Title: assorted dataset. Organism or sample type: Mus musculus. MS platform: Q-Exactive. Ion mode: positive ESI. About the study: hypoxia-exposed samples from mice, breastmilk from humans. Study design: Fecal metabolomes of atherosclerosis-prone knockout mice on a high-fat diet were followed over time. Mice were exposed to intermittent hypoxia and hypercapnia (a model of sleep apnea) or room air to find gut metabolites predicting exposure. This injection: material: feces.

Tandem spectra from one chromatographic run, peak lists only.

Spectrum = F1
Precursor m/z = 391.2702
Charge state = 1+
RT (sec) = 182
|m/z (Th)|INTENSITY|
|:---|:---|
|69.0703|45|
|70.0655|74|
|81.0702|97|
|86.0967|100|
|93.0701|75|
|95.0494|67|
|95.0857|80|
|105.0702|41|
|107.0859|60|
|109.0652|82|
|109.1016|88|
|112.0761|50|
|119.0861|45|
|120.0813|70|
|121.1016|77|
|123.0809|35|
|123.1173|84|
|125.0967|46|
|131.0862|36|
|133.1017|36|
|135.0811|45|
|135.1175|37|
|143.1072|40|
|147.1174|48|
|149.0965|35|
|235.0605|54|
|303.2325|37|
|321.2431|40|

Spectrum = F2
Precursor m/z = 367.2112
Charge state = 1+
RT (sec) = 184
|m/z (Th)|INTENSITY|
|:---|:---|
|69.0703|23|
|81.0702|49|
|86.0967|28|
|91.0544|19|
|93.0701|27|
|95.0857|39|
|97.0650|19|
|105.0702|24|
|107.0858|32|
|109.0652|31|
|109.1016|31|
|119.0860|28|
|120.0813|19|
|121.0653|19|
|121.1017|30|
|123.0809|20|
|131.0862|19|
|133.1018|24|
|135.0811|20|
|137.0968|21|
|145.1018|24|
|149.0965|23|
|285.0581|20|
|297.1856|20|
|315.1963|40|
|331.1911|26|
|349.2015|22|
|367.2096|100|

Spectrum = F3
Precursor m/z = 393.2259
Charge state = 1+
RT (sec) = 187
|m/z (Th)|INTENSITY|
|:---|:---|
|62.0606|39|
|67.0547|54|
|69.0703|55|
|71.0496|42|
|72.0812|57|
|79.0545|42|
|81.0702|96|
|86.0967|100|
|91.0544|45|
|93.0701|75|
|95.0494|53|
|95.0858|75|
|97.0651|46|
|105.0702|59|
|107.0859|64|
|109.0652|69|
|109.1016|49|
|119.0861|51|
|120.0813|88|
|121.1016|62|
|131.0861|51|
|133.1018|59|
|137.0604|49|
|145.1017|42|
|147.0811|40|
|259.2062|82|
|359.2703|45|
|393.2260|62|

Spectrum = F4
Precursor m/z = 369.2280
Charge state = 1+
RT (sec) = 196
|m/z (Th)|INTENSITY|
|:---|:---|
|67.0547|33|
|69.0703|36|
|81.0702|66|
|86.0967|56|
|93.0702|55|
|95.0494|38|
|95.0858|64|
|99.0443|32|
|105.0703|46|
|107.0859|52|
|109.0653|77|
|109.1016|65|
|119.0861|48|
|121.1017|69|
|123.1172|43|
|131.0863|38|
|133.1018|38|
|135.0812|35|
|137.0968|41|
|145.1018|51|
|147.1174|41|
|149.0964|33|
|151.1122|48|
|161.0965|36|
|173.0967|35|
|191.1075|38|
|317.2123|35|
|369.2254|100|

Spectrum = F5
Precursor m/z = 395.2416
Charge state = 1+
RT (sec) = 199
|m/z (Th)|INTENSITY|
|:---|:---|
|67.0547|9|
|69.0703|10|
|72.0812|14|
|74.0716|19|
|79.0546|10|
|81.0702|20|
|84.0811|17|
|86.0967|10|
|91.0544|14|
|93.0701|19|
|95.0494|13|
|95.0858|18|
|105.0702|11|
|107.0859|15|
|109.1016|13|
|119.0861|14|
|121.1016|10|
|131.0861|12|
|133.1018|10|
|145.1018|14|
|178.1232|21|
|190.0870|18|
|263.0819|16|
|267.1165|13|
|281.0924|11|
|309.0876|15|
|377.2305|9|
|395.2407|100|

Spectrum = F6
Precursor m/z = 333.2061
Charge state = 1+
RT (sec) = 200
|m/z (Th)|INTENSITY|
|:---|:---|
|67.0547|42|
|69.0703|39|
|79.0545|46|
|81.0702|100|
|91.0544|48|
|93.0701|76|
|95.0858|73|
|105.0703|50|
|107.0859|59|
|109.0652|83|
|109.1015|48|
|117.0703|45|
|119.0860|52|
|120.0813|38|
|121.1017|52|
|131.0862|50|
|133.1018|61|
|137.0605|37|
|137.0968|44|
|145.1017|59|
|147.1175|42|
|149.0602|70|
|151.1122|53|
|161.0964|46|
|167.0708|62|
|253.1803|91|
|315.1957|67|
|333.2063|69|

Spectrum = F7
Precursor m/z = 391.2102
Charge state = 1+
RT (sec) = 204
|m/z (Th)|INTENSITY|
|:---|:---|
|67.0547|18|
|69.0703|20|
|81.0702|36|
|93.0702|24|
|95.0494|21|
|95.0858|34|
|97.0651|15|
|105.0703|23|
|107.0859|22|
|109.0653|15|
|109.1016|31|
|111.0809|15|
|113.0602|18|
|119.0861|20|
|121.1017|35|
|123.1173|17|
|131.0862|17|
|133.1019|16|
|135.1175|19|
|137.0968|15|
|139.1126|14|
|145.1019|15|
|147.1175|16|
|163.1120|18|
|181.1230|16|
|191.1075|16|
|227.1284|31|
|391.2097|100|

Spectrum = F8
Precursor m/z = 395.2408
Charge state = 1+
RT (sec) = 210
|m/z (Th)|INTENSITY|
|:---|:---|
|67.0547|10|
|69.0704|9|
|72.0812|9|
|79.0545|9|
|81.0702|16|
|84.0811|13|
|85.0650|7|
|86.0967|8|
|91.0545|8|
|93.0701|14|
|95.0857|16|
|105.0702|9|
|107.0859|9|
|109.1016|9|
|117.0703|8|
|119.0861|10|
|121.1017|10|
|131.0862|10|
|133.1018|10|
|143.0860|7|
|145.1018|9|
|147.1175|9|
|159.1173|8|
|171.1173|12|
|217.1229|8|
|293.1384|14|
|379.2967|9|
|395.2407|100|

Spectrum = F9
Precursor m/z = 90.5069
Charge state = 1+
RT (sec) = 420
|m/z (Th)|INTENSITY|
|:---|:---|
|50.0346|5|
|56.0388|6|
|61.0401|12|
|72.0812|100|
